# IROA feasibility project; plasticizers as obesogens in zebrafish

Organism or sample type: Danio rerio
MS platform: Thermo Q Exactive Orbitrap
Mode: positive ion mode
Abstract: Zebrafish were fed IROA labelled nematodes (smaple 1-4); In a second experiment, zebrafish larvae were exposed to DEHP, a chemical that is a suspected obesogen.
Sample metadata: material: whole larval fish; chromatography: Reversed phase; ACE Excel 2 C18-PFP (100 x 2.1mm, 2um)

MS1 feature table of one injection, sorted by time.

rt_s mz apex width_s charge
594 369.189 7.1e4 5 -
594 102.006 1.0e5 13 -
594 381.187 8.4e4 7 1
595 102.532 2.1e5 127 -
595 82.022 2.0e5 17 -
595 123.116 4.1e4 3 -
595 82.019 4.4e4 5 -
595 90.521 7.4e4 2 -
596 90.548 8.4e4 7 -
596 325.162 5.1e4 5 -
596 193.973 4.7e4 82 -
596 425.311 4.1e4 4 1
596 442.336 9.9e4 5 1
596 447.292 4.0e4 6 1
597 89.507 1.7e5 2 -
597 90.507 6.8e4 6 -
597 255.121 4.0e4 4 -
597 88.076 1.6e5 126 1
597 102.007 1.0e5 3 -
597 325.124 5.2e4 3 -
597 141.127 3.9e4 6 -
597 263.162 1.5e5 3 1
597 222.146 5.9e4 9 -
597 143.064 4.0e4 3 -
598 223.169 2.4e5 4 1
598 89.507 1.7e5 2 -
598 90.505 8.1e4 9 -
598 337.161 4.6e4 2 -
598 191.104 2.1e5 12 -
598 205.158 8.0e4 4 1
599 293.076 1.7e5 2 1
599 349.140 6.2e4 2 1
599 385.183 3.7e4 3 -
599 89.507 1.6e5 2 -
599 102.007 7.4e4 1 -
600 152.016 7.3e4 6 -
600 295.151 4.4e4 2 -
600 151.112 1.7e5 22 -
600 221.093 9.2e4 2 -
600 402.131 8.8e4 3 -
600 186.149 5.1e4 15 -
600 84.081 4.2e4 2 -
600 160.530 4.1e4 3 -
601 107.049 2.3e5 3 -
601 585.239 1.3e5 2 1
601 175.536 1.0e5 3 -
601 187.126 6.8e4 491 -
601 183.149 4.5e4 2 -
601 489.081 4.5e4 2 -
601 277.027 4.4e4 2 -
601 131.031 2.4e5 3 -
601 305.044 2.1e5 3 1
601 248.052 2.1e5 2 1
601 150.523 1.9e5 3 -
601 357.574 1.9e5 2 2
601 152.561 1.8e5 3 2
601 361.105 1.6e5 3 1
601 141.518 1.5e5 3 -
601 91.054 1.2e5 2 -
601 159.530 1.2e5 3 -
601 164.069 9.9e4 3 2
601 582.234 8.8e4 2 2
601 629.204 6.6e4 2 1
601 563.259 5.4e4 2 -
601 152.036 5.3e4 2 -
601 182.319 3.7e4 1 -
601 160.550 2.1e5 2 2
601 201.055 1.7e5 2 2
601 320.089 1.5e5 2 1
601 132.512 1.4e5 3 -
601 385.606 1.3e5 2 2
601 401.100 1.2e5 2 1
601 194.052 1.2e5 2 -
601 882.337 1.2e5 2 -
601 346.069 1.1e5 3 1
601 164.028 1.1e5 2 -
601 273.075 1.0e5 2 2
601 121.065 9.8e4 2 -
601 327.192 8.6e4 3 -
601 120.056 7.8e4 2 -
601 140.538 7.5e4 2 -
601 501.155 7.1e4 2 1
601 883.329 6.4e4 2 -
601 164.047 5.6e4 2 -
601 261.055 5.3e4 2 -
601 445.089 4.9e4 2 -
601 137.059 4.8e4 2 -
601 131.523 4.6e4 3 -
601 182.544 4.2e4 2 -
601 183.021 3.8e4 2 -
601 154.042 3.6e4 2 -
601 601.208 2.0e5 2 1
601 172.057 1.9e5 3 2
601 139.018 1.7e5 174 -
601 326.096 1.5e5 3 1
601 208.060 1.2e5 2 -
601 113.036 1.1e5 3 -
601 118.065 1.1e5 2 -
601 413.639 1.1e5 2 2
601 77.038 9.2e4 2 -
601 441.671 8.6e4 2 2
601 366.086 8.0e4 4 -
601 143.031 6.8e4 3 -
601 168.535 6.1e4 2 -
601 133.101 6.0e4 22 -
601 323.054 6.0e4 3 -
601 165.550 5.9e4 3 -
601 221.568 5.6e4 2 -
601 84.057 5.5e4 2 -
601 98.097 4.9e4 2 -
601 242.174 4.0e4 1 -
601 904.314 3.8e4 2 -
601 377.077 3.7e4 3 -
602 155.022 8.5e4 3 -
602 379.117 5.9e4 4 -
602 143.555 5.2e4 3 -
602 313.175 4.1e4 2 -
602 91.542 3.5e4 7 -
602 101.528 1.3e5 26 -
602 108.536 9.5e4 3 -
602 79.520 4.2e4 3 -
602 140.528 3.6e4 1 -
602 200.164 9.6e4 8 -
602 205.097 4.2e4 2 -
602 90.506 5.3e4 1 -
602 131.533 4.6e4 3 -
602 388.067 3.8e4 2 -
602 252.156 1.1e5 2 1
602 132.810 4.1e4 3 -
602 427.231 3.8e4 5 -
603 209.115 7.7e4 3 -
603 77.999 5.0e4 52 -
603 230.174 2.1e5 2 1
603 169.122 1.9e5 20 1
603 155.106 1.5e5 4 1
603 212.164 1.2e5 2 1
603 187.133 6.6e4 2 -
603 265.082 6.4e4 4 -
603 102.006 9.9e4 3 -
603 97.534 4.9e4 42 -
603 119.086 5.7e4 9 -
603 94.521 4.1e4 61 -
604 73.532 7.3e4 2 -
604 162.076 2.0e5 2 -
604 116.071 4.6e4 9 -
604 104.532 4.3e4 51 -
604 96.526 4.1e4 49 -
604 109.101 3.7e4 4 -
604 89.507 1.7e5 4 -
604 91.524 1.1e5 84 -
605 349.257 4.3e4 2 -
605 195.161 3.8e4 3 -
605 263.162 1.4e5 3 1
605 216.195 9.2e4 2 1
605 97.515 7.0e4 65 -
605 238.178 6.9e4 2 -
605 353.221 6.6e4 2 -
605 223.169 1.4e5 3 1
605 186.019 6.6e4 51 -
605 237.109 4.9e4 3 -
605 158.190 4.3e4 3 -
605 130.509 3.7e4 30 -
606 98.984 1.3e5 86 -
606 144.992 4.6e4 51 -
606 102.061 1.0e5 14 -
606 90.548 8.5e4 14 -
606 307.091 6.9e4 2 1
606 70.514 4.1e4 14 -
606 83.517 7.5e4 5 -
606 123.040 4.4e4 79 -
606 339.120 3.5e4 4 -
607 385.183 5.2e4 3 1
607 377.185 1.9e5 3 1
607 83.517 7.1e4 2 -
608 225.112 6.2e4 3 -
608 156.042 1.4e5 33 -
608 295.151 6.4e4 3 1
608 82.022 1.8e5 2 -
609 90.507 6.9e4 8 -
609 99.014 6.6e4 9 -
609 162.076 1.3e5 2 -
609 113.017 5.5e4 85 -
609 90.505 8.4e4 6 -
609 90.550 7.0e4 3 -
610 89.507 1.7e5 2 -
610 323.145 1.4e5 3 1
610 353.156 4.2e4 3 -
610 318.189 4.1e4 3 -
610 339.120 4.0e4 2 -
611 83.037 4.8e4 14 -
611 241.142 3.7e4 4 -
611 311.146 1.8e5 3 1
612 191.164 2.6e5 3 1
612 73.532 8.1e4 4 -
612 381.187 5.1e4 4 1
612 353.193 4.4e4 3 -
612 162.008 3.8e4 51 -
612 89.507 1.7e5 6 -
613 90.507 6.2e4 4 -
614 109.022 9.3e4 78 -
